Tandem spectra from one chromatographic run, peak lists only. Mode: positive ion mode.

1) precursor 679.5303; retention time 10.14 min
190.0395[47.1] 193.1187[50.9] 294.2068[72.5] 297.2658[45.1] 321.1725[37.3] 328.3249[47.1] 337.1971[39.2] 367.2909[47.1] 375.2801[35.3] 389.3396[58.8] 395.2610[37.3] 424.2770[37.3] 444.2276[37.3] 463.2135[37.3] 478.7395[54.9] 510.4597[50.9] 548.6640[100.0] 559.6049[52.9] 601.4427[39.2] 601.9396[43.1] 606.4828[58.8] 615.7313[37.3] 619.3995[35.3] 643.5638[54.9] 643.5837[37.3] 651.4062[41.2] 660.4636[39.2]

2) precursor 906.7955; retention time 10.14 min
172.1690[2.1] 185.0804[2.2] 251.1350[2.7] 255.2242[3.4] 255.2362[3.0] 265.2693[2.3] 283.2643[100.0] 283.2853[2.3] 284.2599[9.6] 284.2793[4.3] 285.2629[3.2] 305.1734[3.0] 311.2848[22.7] 311.2971[82.6] 312.2967[12.3] 411.3365[2.7] 486.1492[3.7] 515.3137[5.5] 521.3160[3.0] 654.6744[2.6] 661.5258[2.4]

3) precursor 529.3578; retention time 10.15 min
217.1244[31.6] 243.1416[52.7] 255.2220[27.7] 281.2513[25.0] 357.2999[26.3] 385.1819[23.7] 409.8123[25.0] 417.2897[27.7] 429.2994[32.9] 468.3307[34.2] 487.2267[95.1] 487.2398[58.1] 487.3622[25.0] 487.4167[39.5] 488.2410[26.3] 521.0917[26.3] 529.3635[100.0]

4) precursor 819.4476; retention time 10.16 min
183.1116[4.0] 201.0518[4.0] 202.1091[7.0] 203.0624[3.8] 227.1285[3.5] 243.0847[7.9] 243.0935[6.3] 253.1504[4.8] 284.2621[3.7] 311.2998[7.3] 329.0551[3.7] 334.2181[3.3] 371.1589[6.8] 395.2311[5.5] 517.2828[100.0] 517.3373[14.7] 518.2734[27.2] 524.7564[3.5] 542.8965[3.5] 543.2556[4.5] 543.2943[36.7] 543.3685[4.2] 544.3035[7.0] 553.4496[8.3] 636.7631[3.7] 663.3780[12.2] 671.0714[3.8] 681.8383[5.7]

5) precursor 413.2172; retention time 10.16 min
189.0202[5.7] 295.2661[4.7] 297.2881[5.2] 298.2850[5.0] 301.1368[10.4] 339.1638[5.7] 341.2544[10.7] 371.1377[5.2] 371.1653[100.0] 372.1691[32.2] 373.3425[4.7] 375.1171[6.0]

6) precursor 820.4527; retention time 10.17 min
182.8299[16.3] 271.0882[14.2] 277.2215[13.6] 279.1934[11.4] 334.8354[10.9] 362.2729[10.4] 393.2752[10.4] 437.4401[19.6] 473.3656[11.4] 489.3549[10.9] 489.3957[13.6] 490.3733[23.4] 506.3840[16.3] 516.8082[13.1] 517.2682[100.0] 517.2971[33.5] 543.2961[10.9] 543.3218[13.6] 562.5515[10.9] 564.5175[15.8] 569.3971[13.1] 571.8057[15.8] 601.3362[10.9] 602.4854[11.4] 605.3823[13.1] 725.1755[14.7] 766.5077[12.5] 775.5730[14.2]

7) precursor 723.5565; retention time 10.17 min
163.0765[26.5] 169.0402[24.2] 189.0081[26.5] 281.1688[26.5] 312.2920[24.2] 381.3058[27.7] 406.3434[23.0] 413.2967[26.5] 429.2712[24.2] 435.9584[36.9] 445.1291[21.9] 453.3388[38.0] 456.3419[23.0] 456.3825[32.3] 471.2909[21.9] 509.4132[36.9] 523.3713[27.7] 553.2301[21.9] 553.4081[28.8] 561.4482[24.2] 578.5580[56.5] 607.4346[50.7] 630.1622[30.0] 684.1036[24.2] 685.4323[51.4] 685.4512[100.0] 687.4559[27.7] 707.6056[23.0]

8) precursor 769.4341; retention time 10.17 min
173.1349[29.8] 181.0859[38.3] 183.0775[36.2] 187.1422[25.5] 198.0929[34.0] 369.2526[37.2] 395.2932[37.2] 435.2759[20.2] 447.0945[25.5] 473.3212[30.9] 487.3659[56.4] 491.2610[48.2] 491.2795[26.6] 493.2764[100.0] 501.3557[53.2] 514.3837[31.9] 514.4313[25.5] 517.2722[90.5] 518.2784[55.3] 518.4869[26.6] 519.2964[21.3] 528.3468[27.7] 530.3876[20.2] 591.5274[22.4] 611.5801[45.8] 633.5419[28.7] 639.4859[22.4] 711.6166[57.5]

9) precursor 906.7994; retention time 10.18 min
237.1293[2.0] 255.2362[4.0] 283.2629[100.0] 284.2670[19.3] 285.2784[2.2] 311.2965[84.0] 312.2885[6.1] 312.2990[15.2] 321.2136[4.3] 337.1708[2.2] 357.3117[2.6] 448.2761[2.7] 579.3479[3.3] 623.4186[4.1]

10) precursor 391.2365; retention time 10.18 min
150.0273[27.8] 167.0436[100.0] 168.0341[52.8] 293.2568[25.0] 325.1325[26.4] 349.2643[26.4] 351.0313[29.2] 351.2190[29.2]

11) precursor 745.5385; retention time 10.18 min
181.0889[58.1] 279.1877[28.1] 327.2818[33.3] 349.0734[31.3] 349.2074[29.2] 399.2905[27.1] 405.1727[31.3] 433.2181[29.2] 450.3430[25.0] 461.3317[47.9] 475.3280[37.6] 475.3490[88.4] 477.3528[24.0] 478.3617[22.9] 489.2695[44.8] 491.3133[29.2] 504.4063[29.2] 519.3558[41.7] 565.5110[31.3] 565.5273[44.8] 566.5308[28.1] 587.5045[100.0] 593.3655[25.0] 611.3124[38.5] 659.4708[26.0] 660.5079[32.3] 682.3030[25.0] 686.4491[31.3]

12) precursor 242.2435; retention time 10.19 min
156.9627[65.6] 160.9434[56.2] 185.1942[100.0] 197.1164[68.8] 200.2092[65.6] 203.0235[56.2]

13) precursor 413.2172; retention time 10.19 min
180.1441[5.6] 297.2664[4.3] 297.2810[10.4] 301.1328[3.7] 302.1479[10.3] 318.7870[3.5] 339.2495[5.1] 371.1620[100.0] 372.1599[24.6] 372.1741[30.7] 373.1486[8.8] 374.1662[3.5]

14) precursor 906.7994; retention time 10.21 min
251.0134[2.5] 283.2627[100.0] 284.2561[3.7] 284.2679[9.5] 285.2775[4.3] 311.2877[27.3] 311.3003[48.0] 312.2916[4.0] 312.3132[5.4] 371.1761[3.4] 405.2945[2.4] 505.3333[2.2] 554.0588[3.7] 565.3510[2.8] 647.3765[2.4] 764.9675[2.8]

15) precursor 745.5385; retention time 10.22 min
181.0768[12.7] 181.0869[14.9] 220.1338[14.9] 225.2152[22.6] 334.1321[13.3] 375.4024[17.7] 439.3376[23.8] 467.3711[14.4] 467.3943[22.1] 475.3484[36.5] 476.3507[12.2] 481.2418[13.3] 489.3509[100.0] 490.2571[14.9] 490.3649[23.2] 491.3351[12.7] 495.3719[18.2] 503.3783[48.1] 504.3812[23.8] 513.3742[18.2] 557.7044[16.6] 565.5290[27.1] 573.4926[19.9] 577.3811[16.6] 588.5279[18.8] 603.4923[14.4] 615.5394[25.4] 704.3675[21.0]

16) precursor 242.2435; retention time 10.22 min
155.0849[47.4] 200.2035[100.0] 203.0643[47.4] 204.0546[50.0] 209.1625[57.9] 222.0260[50.0] 226.1766[86.9]

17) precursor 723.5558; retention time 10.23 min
171.0013[48.9] 218.1970[44.5] 257.1504[40.0] 297.2596[100.0] 311.2955[62.2] 323.1806[42.2] 413.2856[42.2] 414.3077[40.0] 439.3280[46.7] 469.3691[51.1] 533.2383[40.0] 533.3486[40.0] 549.3349[51.1] 551.2493[42.2] 553.1656[46.7] 571.4568[42.2] 666.5334[44.5] 685.4341[48.9] 685.4554[53.3] 688.5513[51.1]

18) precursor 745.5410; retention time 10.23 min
181.0862[63.7] 243.0887[35.1] 363.2780[35.1] 401.2772[32.5] 438.1596[33.8] 475.3540[49.3] 476.3319[59.7] 476.3558[33.8] 476.9467[31.2] 477.3253[33.8] 481.4008[35.1] 489.3567[100.0] 503.3604[84.4] 534.0403[40.3] 551.5057[35.1] 566.5302[36.3] 577.3895[44.2] 587.5065[37.7] 588.5303[57.2] 589.6415[33.8] 593.5433[36.3] 610.4908[39.0] 636.1534[40.3] 663.5099[44.2] 671.2937[49.3] 673.4755[37.7] 690.5128[39.0] 703.5464[85.7]

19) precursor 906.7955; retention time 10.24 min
255.2267[4.7] 255.2471[2.6] 283.2353[2.3] 283.2558[40.8] 283.2684[100.0] 284.2531[8.5] 284.2660[13.4] 284.2785[6.3] 303.1892[2.3] 306.8353[2.8] 311.2965[59.2] 312.2971[3.9] 312.3085[6.0] 319.2148[2.6] 351.2685[2.6] 364.1905[2.0] 405.2971[2.6] 419.2469[2.0] 633.4778[2.1] 886.2513[3.1]

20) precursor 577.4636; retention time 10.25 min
178.0500[22.0] 179.0301[28.1] 231.0572[22.0] 233.2295[36.6] 295.3082[100.0] 321.2665[25.6] 349.1712[29.3] 423.2719[32.9] 425.1705[25.6] 425.3434[36.6] 439.2262[34.2] 445.3450[23.2] 447.3080[22.0] 449.3789[29.3] 475.2734[22.0] 497.8217[23.2] 535.4809[31.7] 537.3618[22.0] 546.4741[30.5] 560.3165[32.9] 561.1301[22.0] 577.4659[37.8]

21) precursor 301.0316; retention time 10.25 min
185.1221[100.0] 260.0130[70.5]

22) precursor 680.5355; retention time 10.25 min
165.0947[46.7] 185.1251[30.7] 256.0323[29.3] 283.2685[25.3] 309.2787[34.7] 311.3058[100.0] 319.1925[38.7] 359.2001[34.7] 374.1198[34.7] 378.2710[25.3] 413.4628[28.0] 420.3565[28.0] 507.3178[28.0] 515.2208[37.3] 525.0960[26.7] 604.0055[45.3] 628.6912[44.0] 642.5645[26.7] 642.6030[42.7] 642.6238[58.7] 643.5926[32.0]

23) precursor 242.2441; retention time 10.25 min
157.0909[47.5] 157.1000[55.0] 162.9042[47.5] 164.1521[100.0] 184.2079[97.5] 191.1842[45.0] 226.2308[70.0]

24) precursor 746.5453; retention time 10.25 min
181.0845[44.1] 239.2285[20.0] 293.1548[21.8] 321.1370[24.5] 399.1164[21.8] 402.3013[23.6] 422.3453[23.6] 461.3211[100.0] 464.3680[27.3] 471.2752[26.4] 474.8516[21.8] 475.3318[53.6] 476.3431[20.9] 477.3453[96.4] 485.3938[23.6] 489.3523[33.6] 495.4068[21.8] 496.4461[26.4] 519.3578[52.7] 519.3762[67.7] 551.5094[36.4] 574.9230[22.7] 588.5125[21.8] 593.5256[26.4] 615.5377[60.0] 675.5750[21.8] 702.4801[25.5] 746.5453[40.9]

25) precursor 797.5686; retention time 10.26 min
157.1019[18.2] 195.1016[23.9] 247.2543[20.3] 296.8084[18.7] 493.3943[27.6] 494.3797[22.4] 499.3177[27.0] 513.3098[14.1] 515.3633[41.3] 515.3798[53.9] 516.3705[42.1] 517.2756[30.7] 518.2685[100.0] 518.2900[77.9] 518.3167[20.8] 519.2797[33.5] 519.2953[63.8] 519.9734[33.3] 520.2815[26.4] 520.2993[85.8] 521.2859[23.4] 531.6109[16.6] 570.0222[22.4] 593.1718[18.7] 625.5367[15.1] 627.4936[14.6] 734.5201[16.1] 781.3497[15.1]

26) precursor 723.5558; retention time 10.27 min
265.0970[13.3] 266.1710[14.0] 294.1838[37.8] 362.1163[14.0] 398.2735[12.6] 399.2674[12.6] 402.7762[12.6] 405.1964[12.6] 413.2986[32.9] 440.3303[20.3] 453.3642[17.5] 458.3445[13.3] 467.2900[13.3] 501.4218[16.8] 515.8773[19.6] 541.3905[25.2] 541.9020[17.5] 549.6613[13.3] 549.8336[18.2] 551.3417[39.9] 607.3773[15.4] 663.6556[14.0] 685.4359[100.0] 708.3769[12.6]

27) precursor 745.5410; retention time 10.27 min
176.0641[22.5] 181.0844[100.0] 223.0981[20.1] 295.1893[30.2] 309.2909[54.2] 321.2150[24.0] 326.8736[21.7] 336.2732[22.5] 439.4035[20.1] 449.3266[36.4] 461.3371[29.0] 463.3555[41.8] 469.3363[48.0] 473.4116[22.5] 475.3334[56.0] 475.3573[28.2] 475.4609[20.1] 489.3819[30.2] 503.3387[20.1] 503.3700[33.3] 521.4962[25.6] 573.4592[31.8] 579.5216[30.2] 587.5025[35.6] 588.4943[20.1] 601.5215[26.3] 678.6324[23.2] 689.2659[27.1]

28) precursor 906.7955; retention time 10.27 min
255.2322[2.0] 265.1366[2.1] 283.2620[100.0] 283.2773[22.5] 284.2556[3.6] 284.2699[8.9] 285.2633[2.1] 311.2953[41.3] 312.2908[3.3] 336.1820[2.3] 405.2932[2.2] 463.3062[2.4] 577.4767[2.3] 607.4022[2.1]

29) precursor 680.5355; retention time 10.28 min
153.0542[81.9] 154.1184[37.7] 225.1517[31.1] 249.1050[34.4] 256.2737[67.2] 297.2766[100.0] 297.2905[31.1] 311.2867[31.1] 321.1666[32.8] 324.1626[63.9] 354.4230[41.0] 369.1721[32.8] 371.1653[39.4] 387.2546[31.1] 435.2746[47.5] 457.7401[34.4] 466.3320[32.8] 492.5663[36.1] 517.2031[32.8] 527.5599[81.9] 547.2677[34.4] 551.4451[39.4] 557.3589[34.4] 558.9199[42.6] 598.2244[32.8] 598.5355[44.3] 605.5539[36.1] 643.5750[75.4]

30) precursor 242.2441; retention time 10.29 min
162.9381[38.0] 173.0761[48.0] 177.0160[52.0] 186.2204[36.0] 203.0565[38.0] 205.0180[96.0] 223.1378[36.0] 225.1533[98.0] 226.2103[100.0] 228.7353[42.0]

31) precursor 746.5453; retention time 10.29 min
181.0857[15.9] 183.0923[18.5] 277.1531[18.5] 283.2649[15.2] 323.2285[19.2] 341.3175[30.5] 349.2091[21.9] 350.1701[16.6] 351.2666[37.1] 451.4370[17.2] 467.3630[15.9] 467.3771[24.9] 467.8917[15.2] 475.3318[74.9] 476.3444[27.2] 489.3516[100.0] 490.3643[39.7] 559.4626[29.2] 575.3748[17.2] 575.4883[17.2] 576.5978[16.6] 577.3716[21.9] 587.5219[37.1] 607.3325[21.2] 612.2344[17.9] 616.5068[15.9] 703.5038[23.8] 744.8205[15.9]

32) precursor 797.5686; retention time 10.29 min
195.0968[17.8] 309.2309[11.2] 368.3880[13.8] 458.2548[14.5] 489.3503[15.6] 493.2725[31.5] 493.3960[35.5] 493.4218[13.0] 494.2611[33.2] 494.2864[100.0] 495.2965[10.9] 510.8882[9.8] 515.3608[17.8] 515.3780[14.5] 517.2404[10.5] 517.2847[21.9] 518.2929[33.4] 521.3181[10.5] 534.1982[10.1] 543.2941[14.5] 544.2470[10.1] 544.2963[39.7] 544.3155[30.2] 562.6989[16.3] 594.6934[12.3] 603.5425[16.3] 625.5050[10.5] 628.6870[13.8]

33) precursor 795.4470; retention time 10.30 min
163.1091[3.3] 203.0503[3.9] 309.2382[17.0] 343.2341[3.2] 392.0933[3.5] 409.3674[3.3] 447.7381[3.1] 493.2592[28.8] 493.2763[100.0] 493.2956[27.0] 493.3404[3.1] 494.2719[7.7] 494.2955[20.3] 515.3831[10.1] 516.3734[3.7] 517.2764[6.8] 517.3082[3.3] 518.2872[3.7] 519.2856[17.4] 519.3099[11.7] 520.3055[4.0] 543.2930[53.9] 544.2949[4.2] 544.3087[6.3] 545.3099[8.4] 556.0460[3.5] 619.5009[3.0] 625.5104[7.3]

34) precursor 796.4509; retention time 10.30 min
201.0684[3.0] 235.2039[2.8] 265.1658[2.8] 309.2487[5.7] 325.2142[4.2] 438.7365[4.6] 478.4369[3.5] 493.2805[100.0] 493.8260[2.8] 494.2706[11.9] 494.2916[27.5] 495.2858[9.8] 495.3070[2.9] 515.3871[4.4] 515.4151[3.1] 517.2678[3.9] 517.2920[12.7] 518.2736[5.4] 519.3038[9.6] 520.2969[7.3] 543.2367[4.2] 543.2570[4.9] 543.2935[38.0] 544.3010[8.5] 625.5107[3.3] 625.5279[5.8] 636.0419[3.5] 637.3113[2.8]

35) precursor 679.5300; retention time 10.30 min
250.2505[32.2] 283.2624[42.5] 305.2135[44.8] 307.1597[42.5] 312.2993[47.1] 372.8199[39.1] 381.4390[52.8] 393.3063[33.3] 427.3560[50.5] 451.3528[28.7] 490.3833[27.6] 507.3499[31.0] 538.8596[37.9] 599.0190[49.4] 605.0507[28.7] 620.6253[41.4] 631.7642[35.6] 634.9714[31.0] 642.5753[52.8] 670.7723[27.6] 679.5296[100.0]

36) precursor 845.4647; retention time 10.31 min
183.1154[12.3] 189.1224[12.9] 199.1466[16.0] 204.1475[15.4] 205.1068[12.9] 238.1080[13.5] 278.1102[14.8] 283.1891[13.5] 289.2392[12.3] 405.2829[12.9] 506.2563[14.8] 517.2708[12.9] 531.3069[14.8] 543.2843[100.0] 543.3149[63.9] 544.3257[32.6] 546.1869[16.0] 561.4169[12.3] 591.4146[28.3] 604.5432[35.0] 617.4921[12.9] 685.5629[17.8] 707.5496[14.8] 729.9302[12.3] 742.5414[33.8] 787.2439[13.5] 802.5776[17.2] 838.9891[12.3]

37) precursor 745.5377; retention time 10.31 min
194.0749[36.6] 195.1022[29.6] 269.8830[32.4] 307.8515[42.3] 309.2727[40.9] 363.2507[33.8] 393.2662[46.5] 411.2919[38.0] 433.3091[33.8] 438.4597[32.4] 461.3312[40.9] 467.3725[40.9] 475.3452[85.9] 475.3691[100.0] 476.3163[32.4] 481.3761[33.8] 489.0039[39.5] 489.3329[32.4] 489.3552[60.6] 493.2837[35.2] 528.3456[40.9] 565.5558[38.0] 571.4387[43.7] 572.9136[40.9] 587.5068[66.2] 594.5566[33.8] 615.5036[49.3] 616.4753[39.5]

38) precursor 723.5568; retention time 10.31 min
197.1596[28.7] 201.0359[15.6] 306.1833[16.4] 339.3283[24.6] 353.1501[34.4] 362.2651[15.6] 414.3091[15.6] 415.3105[18.0] 436.3564[15.6] 437.3569[15.6] 439.3322[19.7] 446.3744[18.0] 471.2546[27.0] 511.3553[35.3] 572.6412[49.2] 579.5521[18.9] 581.1495[30.3] 623.5493[19.7] 635.6498[18.0] 676.4520[18.0] 685.4033[43.0] 685.4385[100.0] 686.4203[17.2] 686.4404[22.1] 694.6099[18.0] 696.4589[16.4] 709.7860[18.9] 723.5559[42.2]

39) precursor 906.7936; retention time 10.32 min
189.1537[2.5] 255.2394[5.7] 281.9059[2.7] 283.2602[81.5] 283.2755[34.4] 284.2683[27.2] 311.2940[100.0] 312.2936[16.0] 312.3095[2.3] 406.3288[3.4] 425.3230[3.0] 433.3319[4.2] 479.2296[2.2] 505.3505[3.2] 561.3711[2.1] 624.4841[2.5] 703.6251[2.2] 704.5316[4.2] 815.6465[2.5] 876.6796[2.1]

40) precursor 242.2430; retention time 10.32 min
160.9495[90.4] 174.9255[95.2] 201.9708[100.0] 202.0513[85.7] 203.0741[90.4] 203.9669[85.7]

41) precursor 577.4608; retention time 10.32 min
153.0540[41.7] 161.0170[22.6] 169.0464[25.0] 177.0806[22.6] 177.0884[33.3] 250.1704[26.2] 282.2804[60.7] 349.0457[41.7] 364.2922[25.0] 374.1689[35.7] 388.3918[32.1] 389.3385[26.2] 394.2591[26.2] 415.6727[26.2] 447.1608[27.4] 449.2985[31.0] 450.3053[25.0] 463.3017[27.4] 476.7544[29.8] 489.3483[100.0] 507.3699[44.0] 535.4707[89.0] 535.4856[37.2] 546.4849[35.7]

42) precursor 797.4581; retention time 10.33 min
177.1238[27.0] 309.2623[31.5] 391.8434[23.6] 451.2433[40.5] 466.2987[23.6] 479.3134[25.8] 493.0549[28.1] 493.2822[61.8] 493.4091[28.1] 494.1800[28.1] 494.2635[34.8] 494.2884[80.9] 495.3748[31.5] 511.4002[58.4] 512.3565[25.8] 515.3581[48.3] 515.3840[48.3] 516.3732[45.0] 517.2557[32.6] 518.2958[100.0] 519.3047[61.8] 543.4209[76.4] 544.3024[41.6] 571.9285[24.7] 592.8212[24.7] 603.5370[52.8] 604.5424[30.3] 789.3736[29.2]

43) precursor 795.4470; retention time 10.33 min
183.0723[8.3] 257.2192[8.6] 309.2446[19.2] 310.2498[12.1] 379.2707[14.9] 421.3282[9.1] 493.2769[100.0] 493.3017[16.0] 494.2809[41.8] 507.5361[7.3] 508.2710[7.6] 511.2813[7.3] 515.3633[10.7] 515.3834[24.4] 516.3801[8.3] 517.2765[45.2] 519.2879[24.3] 538.6998[7.3] 543.2903[7.9] 543.3115[11.1] 543.4625[9.1] 603.5368[11.9] 625.5312[9.9] 625.5480[11.1] 678.0783[7.6] 686.1652[9.9] 761.9100[7.6] 777.5669[11.9]

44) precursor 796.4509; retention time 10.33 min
195.0992[32.4] 209.0823[11.3] 289.2136[7.9] 291.1933[9.4] 309.2376[10.9] 349.2384[9.4] 359.1818[9.0] 493.2583[24.1] 493.2896[74.9] 493.3586[10.6] 494.2971[39.2] 513.3489[8.3] 514.3942[9.0] 515.3676[100.0] 517.2791[12.4] 517.8136[11.7] 529.8777[13.6] 539.9409[10.2] 543.2990[37.8] 543.3160[14.0] 544.2899[11.3] 570.5171[32.0] 603.5451[8.3] 625.4944[14.7] 625.5258[18.8] 626.5552[21.1] 651.9415[13.6] 692.0244[9.8]

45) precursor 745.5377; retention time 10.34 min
194.0473[47.2] 206.8440[18.6] 207.1032[20.0] 253.1077[20.7] 341.0311[24.3] 366.1116[32.2] 430.9615[17.9] 433.3020[22.1] 453.3560[27.9] 467.3765[30.0] 481.3230[18.6] 489.3442[100.0] 489.3789[72.2] 493.2688[88.6] 493.2920[40.0] 493.3592[20.7] 494.3057[27.9] 495.2881[20.0] 504.3835[41.4] 552.8966[21.4] 556.3370[18.6] 565.5116[20.0] 566.5149[40.0] 567.8762[25.7] 614.5695[19.3] 615.5349[30.0] 704.5246[18.6] 704.5731[20.7]

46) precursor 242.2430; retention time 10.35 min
158.9686[83.9] 160.9478[67.7] 175.0334[93.5] 186.2018[64.5] 186.2269[67.7] 192.9362[100.0] 201.9776[58.0] 205.0469[64.5]

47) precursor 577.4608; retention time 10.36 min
223.1264[19.4] 230.2524[19.4] 249.1556[17.4] 272.2424[20.3] 282.2666[29.0] 355.1138[25.2] 362.2674[19.4] 367.2708[19.4] 387.1524[19.4] 405.2240[27.1] 419.8325[17.4] 442.2428[56.1] 443.3401[25.2] 447.3082[100.0] 456.3322[20.3] 459.4503[21.3] 461.3465[29.0] 464.3435[21.3] 475.2824[25.2] 476.5455[18.4] 496.3441[18.4] 507.4301[21.3] 513.0975[18.4] 518.4171[33.9] 535.3549[18.4] 535.3991[20.3] 565.1718[22.3] 566.3865[28.1]

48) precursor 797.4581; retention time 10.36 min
175.1496[20.8] 195.0986[61.7] 201.1606[25.0] 265.2534[20.0] 291.1670[22.5] 362.3131[22.5] 373.4351[31.7] 461.0945[32.5] 476.0692[27.5] 483.7697[20.0] 493.2829[91.8] 494.2886[89.2] 495.3055[35.0] 513.4565[61.7] 515.3599[47.5] 515.3820[76.0] 517.4273[20.8] 543.2498[21.7] 543.2974[42.5] 544.3030[100.0] 549.2304[34.2] 551.8860[40.0] 604.5453[20.8] 605.5700[20.8] 625.5264[31.7] 668.2366[25.8] 705.4103[23.4] 782.1158[25.0]

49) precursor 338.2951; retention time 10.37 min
151.1488[6.5] 163.1441[7.5] 167.1412[6.0] 170.1548[4.4] 179.1772[4.2] 181.1617[5.1] 195.1708[3.4] 205.1957[5.8] 212.1931[2.9] 217.0287[3.2] 226.2164[6.8] 240.2321[6.0] 241.2294[3.3] 247.2415[3.4] 254.2529[4.6] 268.2674[3.3] 269.2696[4.9] 282.2825[5.9] 283.2818[2.9] 301.0786[100.0] 301.1465[3.3] 303.3025[44.1] 303.3132[11.4] 304.3071[21.9] 321.2913[3.0] 321.3167[71.8] 322.3160[7.0] 323.3264[3.3]

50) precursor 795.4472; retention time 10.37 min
293.0285[4.3] 309.2220[4.0] 310.2524[13.9] 342.2714[8.8] 461.6895[4.3] 464.5009[4.6] 491.2575[14.6] 492.2523[8.5] 492.2672[5.9] 492.9761[17.7] 493.2738[100.0] 494.2574[6.7] 494.2896[58.0] 512.2094[4.6] 513.2977[4.4] 515.3665[21.3] 515.3859[14.0] 515.4341[4.6] 521.7107[4.1] 522.4149[4.0] 542.3795[4.3] 543.2561[8.5] 543.2974[39.7] 544.2793[5.3] 544.3065[11.3] 545.3053[12.2] 626.5333[4.6] 757.4648[4.6]

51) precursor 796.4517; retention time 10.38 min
227.1963[6.2] 273.1784[5.6] 291.1990[8.7] 491.2651[5.0] 493.2519[10.9] 493.2839[100.0] 494.2804[32.8] 494.3003[21.0] 495.2804[8.1] 513.3657[5.2] 515.3608[10.3] 515.4077[5.8] 516.3684[5.8] 531.0692[5.1] 543.2954[26.8] 543.3286[10.1] 544.2608[4.8] 544.2805[11.6] 544.2994[18.9] 544.4784[5.2] 545.3117[7.4] 545.4616[6.8] 546.2630[4.5] 603.5374[5.4] 612.9507[5.0] 617.8809[4.8] 634.4398[4.8] 765.0232[4.8]

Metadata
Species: Zostera marina
Study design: Eelgrass (Zostera marina) leaf surface and whole tissue metabolites were compared across extraction methods by LC-MS/MS to understand chemical defence against epiphytic yeasts. Surface extracts were obtained by C18 adsorption or isopropanol dipping, and whole leaf extracts by methanol extraction before and after surface removal.
Material: leaf
Extract: leaf surface, isopropanol dipping
Method: UPLC-QTOF DDA MS/MS, 1 uL injection
Data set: Zostera 171106 CDWpeak 150-1200mz
MassIVE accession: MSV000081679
